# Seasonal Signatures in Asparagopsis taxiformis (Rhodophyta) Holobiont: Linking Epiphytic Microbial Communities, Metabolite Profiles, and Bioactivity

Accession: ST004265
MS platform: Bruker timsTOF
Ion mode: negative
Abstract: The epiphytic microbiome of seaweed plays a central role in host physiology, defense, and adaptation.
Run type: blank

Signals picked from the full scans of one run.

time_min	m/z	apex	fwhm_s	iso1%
10.51	718.7691	1.5e3	11	-
10.51	659.3789	1.5e3	24	-
10.51	718.7930	1.4e3	11	-
10.51	756.5309	1.4e3	21	-
10.51	275.0548	1.3e3	36	-
10.51	719.4443	1.3e3	11	123
10.54	129.0558	1.6e3	50	-
10.54	667.3130	1.5e3	15	-
10.57	339.2365	1.5e3	73	-
10.57	614.3579	1.5e3	62	-
10.57	130.9925	1.2e3	17	-
10.60	691.5216	1.5e3	46	-
10.64	526.3125	1.5e3	64	-
10.64	463.2727	1.4e3	11	-
10.64	614.3316	1.4e3	43	-
10.64	702.4824	1.2e3	13	-
10.67	653.3587	1.2e3	36	-
10.67	702.3688	1.1e3	24	-
10.70	115.0765	1.4e3	23	-
10.73	916.6019	1.6e3	11	-
10.73	489.3811	1.6e3	60	-
10.73	702.9516	1.2e3	9	-
10.73	153.9925	1.2e3	17	-
10.73	702.4653	1.2e3	19	97
10.76	947.7766	1.4e3	38	-
10.76	359.2628	1.3e3	66	-
10.76	702.8987	1.2e3	22	-
10.79	645.5763	1.7e3	53	-
10.79	774.6360	1.4e3	38	-
10.79	163.0433	1.3e3	21	-
10.79	702.8297	1.2e3	24	-
10.82	680.4498	1.6e3	50	-
10.82	473.2824	1.0e3	22	-
10.85	320.9979	1.6e3	9	-
10.85	757.5234	1.5e3	57	-
10.85	727.6276	1.4e3	34	-
10.85	609.3503	1.2e3	35	-
10.89	764.5167	1.4e3	9	-
10.89	420.1536	1.3e3	15	-
10.89	134.8654	1.3e3	15	-
10.89	702.2461	1.3e3	28	-
10.91	688.3577	1.2e3	22	94
10.91	739.4701	1.2e3	36	-
10.95	339.2004	1.6e3	57	-
10.95	681.3209	1.6e3	11	-
10.95	755.4267	1.6e3	47	-
10.95	435.2983	1.5e3	19	-
10.95	688.2631	1.4e3	10	-
10.95	688.9525	1.3e3	18	-
10.95	277.1826	1.3e3	12	-
10.95	688.9217	1.2e3	22	-
10.95	702.8522	1.2e3	19	-
10.98	814.6418	1.5e3	10	-
10.98	749.5437	1.5e3	50	-
10.98	688.4822	1.5e3	39	-
10.98	172.8433	1.4e3	33	-
10.98	305.0038	1.4e3	9	-
10.98	747.5442	1.4e3	32	-
10.98	187.8773	1.3e3	16	-
10.98	680.4806	1.3e3	22	-
10.98	179.0384	1.2e3	28	-
10.98	198.8398	1.2e3	19	-
10.98	688.1562	1.1e3	24	-
11.01	565.4406	1.5e3	20	-
11.01	769.4855	1.5e3	99	-
11.01	101.9243	1.4e3	22	-
11.01	689.0504	1.3e3	29	-
11.01	688.8820	1.2e3	9	-
11.01	670.3006	1.2e3	23	-
11.03	162.1024	1.5e3	28	-
11.03	311.1691	1.4e3	17	-
11.03	703.0178	1.2e3	28	-
11.03	702.9538	1.2e3	9	-
11.03	629.3677	1.1e3	19	-
11.06	308.1974	1.5e3	26	-
11.06	236.1057	1.5e3	34	-
11.06	275.0549	1.3e3	16	-
11.08	545.2103	1.6e3	26	-
11.08	556.2692	1.4e3	45	-
11.08	675.5193	1.3e3	8	-
11.08	708.5800	1.2e3	21	-
11.08	367.2626	1.1e3	10	-
11.08	798.5573	1.0e3	8	-
11.10	102.9321	1.3e3	12	-
11.13	132.9235	1.3e3	20	-
11.13	179.0384	1.2e3	28	-
11.17	294.1798	1.4e3	43	-
11.17	395.3898	1.4e3	15	-
11.19	703.4583	1.4e3	53	-
11.22	638.3067	1.5e3	6	-
11.22	581.4351	1.5e3	8	-
11.22	424.0306	1.4e3	10	-
11.22	200.9865	1.1e3	9	-
11.25	563.4678	1.6e3	9	-
11.27	717.4739	1.5e3	9	-
11.27	341.1744	1.3e3	19	-
11.27	197.9024	1.2e3	11	-
11.32	456.2698	1.5e3	6	-
11.32	420.1881	1.2e3	11	-
11.34	488.2586	1.6e3	6	-
11.34	618.3018	1.4e3	6	-
11.37	285.1266	1.6e3	10	-
11.44	473.2827	1.4e3	14	-
11.51	108.9020	1.4e3	7	-
11.53	376.8568	1.3e3	4	-
11.53	197.9021	1.3e3	13	-
11.62	319.8847	1.4e3	10	-
11.62	232.8456	1.4e3	10	-
11.64	338.7621	1.4e3	9	-
11.67	305.0316	1.5e3	7	-
11.69	358.8444	1.6e3	15	-
11.76	378.8517	1.3e3	6	-
11.81	381.3737	1.6e3	24	-
11.83	199.8972	1.6e3	8	-
11.85	236.8617	1.3e3	5	-
11.86	130.9515	1.4e3	6	-
11.86	342.8267	1.4e3	12	-
11.86	304.8582	1.4e3	7	-
11.86	678.6049	1.2e3	5	-
11.88	275.8794	1.2e3	4	-
11.90	248.8956	1.5e3	14	-
11.92	410.8215	1.2e3	9	-
11.97	394.8523	1.5e3	21	-
11.97	368.8398	1.2e3	7	-
11.99	408.7987	1.5e3	16	-
12.01	475.1792	1.6e3	9	-
12.01	300.8427	1.2e3	12	-
12.03	300.8108	1.3e3	21	-
12.05	161.8941	1.4e3	10	-
12.05	339.0032	1.2e3	18	-
12.07	156.8950	1.6e3	17	-
12.15	166.9575	1.6e3	34	-
12.18	562.7999	1.6e3	22	-
12.18	668.7340	1.4e3	17	-
12.20	540.8204	1.6e3	34	-
12.20	640.7814	1.5e3	14	-
12.22	579.8123	1.6e3	18	-
12.22	534.8165	1.2e3	6	-
12.29	328.8895	1.3e3	8	-
12.30	628.7720	1.4e3	18	-
12.30	428.8563	1.0e3	6	-
12.32	273.8836	1.7e3	76	-
12.37	330.8802	1.4e3	21	-
12.44	304.9013	1.3e3	19	-
12.51	134.9732	1.4e3	30	-
12.56	220.9144	1.6e3	63	-
12.63	255.2335	1.6e3	20	-
12.66	394.8521	1.2e3	27	-
12.80	280.8517	1.5e3	10	-
12.87	434.8508	1.1e3	14	-
13.01	158.9431	1.1e3	10	-
13.23	134.9731	1.1e3	7	-
13.42	352.8629	1.2e3	10	-
13.50	288.8879	1.4e3	10	-
13.50	500.8154	1.3e3	17	-
13.52	226.8299	1.3e3	6	-
13.60	368.8485	1.4e3	25	-
13.61	184.9680	1.5e3	26	-
13.63	612.7967	1.3e3	6	-
13.63	496.7958	1.3e3	23	-
13.65	456.8347	1.5e3	35	-
13.65	416.8993	1.2e3	8	-
13.65	392.8544	1.0e3	11	-
13.71	321.0805	1.6e3	6	-
13.71	578.9525	1.3e3	7	-
13.74	447.0094	1.6e3	6	-
13.76	472.9874	1.4e3	8	-
13.82	246.9427	1.4e3	30	-
13.85	260.8497	1.6e3	21	-
13.87	261.0265	1.6e3	10	-
13.94	115.9207	1.2e3	26	-
13.96	278.8285	1.1e3	12	-
14.06	226.8306	1.5e3	33	-
14.15	359.2629	1.2e3	13	-
14.21	339.2359	1.1e3	11	-
14.30	507.1912	1.2e3	14	-
14.32	158.9393	1.2e3	9	-
14.35	383.1745	1.5e3	12	-
14.39	299.0443	1.5e3	24	-
14.39	469.2383	1.5e3	46	-
14.39	391.3103	1.3e3	17	-
14.39	405.1565	1.2e3	7	-
14.42	587.3392	1.6e3	23	-
14.49	489.2678	1.5e3	26	-
14.49	512.3623	1.2e3	14	-
14.54	719.3179	1.4e3	23	-
14.76	443.1410	1.5e3	4	-
14.88	473.1785	1.5e3	5	-
